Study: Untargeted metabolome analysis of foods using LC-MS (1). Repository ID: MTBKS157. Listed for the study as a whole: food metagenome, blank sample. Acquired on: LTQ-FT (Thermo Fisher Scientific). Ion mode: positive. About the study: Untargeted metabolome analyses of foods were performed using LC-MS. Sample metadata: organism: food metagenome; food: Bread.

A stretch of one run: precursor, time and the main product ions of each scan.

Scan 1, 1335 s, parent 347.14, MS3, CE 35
125.1842   45, 138.3058   6, 162.0010   19, 185.0506   35, 202.9864   46, 259.2020   6, 287.0710   37, 311.3731   12, 317.0876   100, 329.3088   35

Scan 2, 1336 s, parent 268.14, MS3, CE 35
212.1346   100, 252.2209   7

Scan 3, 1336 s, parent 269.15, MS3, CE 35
211.9873   24, 213.0884   100

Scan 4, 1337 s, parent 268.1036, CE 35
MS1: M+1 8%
135.9072   100, 151.9788   17

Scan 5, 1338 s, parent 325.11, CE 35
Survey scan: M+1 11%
268.1641   100, 269.2350   37, 288.7852   7

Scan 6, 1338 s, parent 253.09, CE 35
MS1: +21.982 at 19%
135.9504   14, 137.0648   100, 148.9892   11, 195.2276   4, 196.1224   8, 207.0602   21, 225.1960   8, 235.2034   29, 244.1656   11

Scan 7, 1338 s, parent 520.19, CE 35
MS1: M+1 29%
252.9246   11, 259.2367   15, 268.0339   100, 277.0997   6, 339.7441   15, 426.9737   4, 433.2811   5, 488.3433   10, 501.4365   9, 502.3929   53, 511.3913   10

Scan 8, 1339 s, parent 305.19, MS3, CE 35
184.9208   6, 245.1291   100, 275.2385   9, 287.2941   24

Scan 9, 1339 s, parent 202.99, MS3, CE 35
112.8950   100

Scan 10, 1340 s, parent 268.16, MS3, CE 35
79.0670   7, 212.0887   100

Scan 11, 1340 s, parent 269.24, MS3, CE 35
212.3131   37, 213.1567   100, 253.2226   6

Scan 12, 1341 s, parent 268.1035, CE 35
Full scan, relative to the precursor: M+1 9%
135.9524   100, 152.0540   9

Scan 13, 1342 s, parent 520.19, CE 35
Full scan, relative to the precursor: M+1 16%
268.2033   100, 305.0466   6, 340.0657   12, 393.2329   8, 395.0320   4, 473.1187   6, 502.1268   72, 502.9647   24, 510.9604   25

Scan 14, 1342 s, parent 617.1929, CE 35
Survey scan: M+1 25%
275.1058   47, 365.2178   68, 455.2024   100, 456.3667   5, 515.1804   7, 580.7191   6, 599.2817   11

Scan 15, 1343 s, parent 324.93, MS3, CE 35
144.7934   17, 162.7307   100, 199.0536   11, 253.0374   15, 258.0351   9, 258.6467   18, 271.0244   26, 288.9230   38, 292.4113   22

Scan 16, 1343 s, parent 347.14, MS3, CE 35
171.7850   48, 185.0701   58, 203.0185   30, 263.6658   22, 316.8490   50, 329.2150   100

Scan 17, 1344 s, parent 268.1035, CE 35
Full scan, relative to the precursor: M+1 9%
135.9239   100, 151.9521   8

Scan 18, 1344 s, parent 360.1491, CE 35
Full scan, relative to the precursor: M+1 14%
136.0678   8, 324.9655   100, 342.0655   9, 342.9359   10

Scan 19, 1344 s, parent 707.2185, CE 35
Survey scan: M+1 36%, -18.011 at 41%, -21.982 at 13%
304.9912   14, 365.2963   100, 543.2618   12, 562.2817   10, 598.8423   7, 664.0539   50

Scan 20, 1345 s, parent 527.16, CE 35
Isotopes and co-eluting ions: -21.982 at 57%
275.1592   7, 347.1096   24, 365.1989   100, 467.2953   12, 509.2912   8

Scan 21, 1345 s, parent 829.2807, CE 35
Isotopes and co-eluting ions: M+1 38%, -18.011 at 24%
401.1302   100, 792.5284   87

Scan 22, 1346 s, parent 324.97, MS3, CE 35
144.9939   29, 162.9041   100, 195.1973   5, 270.9191   29, 288.8260   68

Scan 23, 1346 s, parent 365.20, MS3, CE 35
185.0695   46, 203.0458   25, 287.4290   27, 305.1370   100

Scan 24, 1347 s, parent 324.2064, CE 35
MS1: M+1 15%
268.2272   100

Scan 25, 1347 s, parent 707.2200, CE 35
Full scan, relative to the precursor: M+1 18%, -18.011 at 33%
365.2935   100, 668.7092   14

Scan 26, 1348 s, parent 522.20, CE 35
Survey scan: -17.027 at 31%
265.2782   7, 306.7916   8, 325.0283   70, 360.0673   17, 389.6594   11, 430.9485   6, 441.4910   15, 482.7065   6, 486.2652   50, 486.9625   100, 498.2582   10, 503.7002   18, 504.4510   37, 512.8076   17

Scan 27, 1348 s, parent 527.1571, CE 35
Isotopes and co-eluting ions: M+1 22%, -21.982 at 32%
275.1626   6, 347.1601   25, 365.1943   100, 467.2064   16, 509.2472   5, 510.4229   8, 515.4070   8, 520.4077   13

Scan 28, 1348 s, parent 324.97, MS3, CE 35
144.9464   21, 162.9817   6, 271.1133   100

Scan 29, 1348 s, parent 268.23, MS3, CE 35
212.0379   100, 252.2432   7

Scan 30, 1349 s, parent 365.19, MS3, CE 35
184.9910   42, 203.1451   100, 305.1238   7, 335.1834   5, 347.1679   13
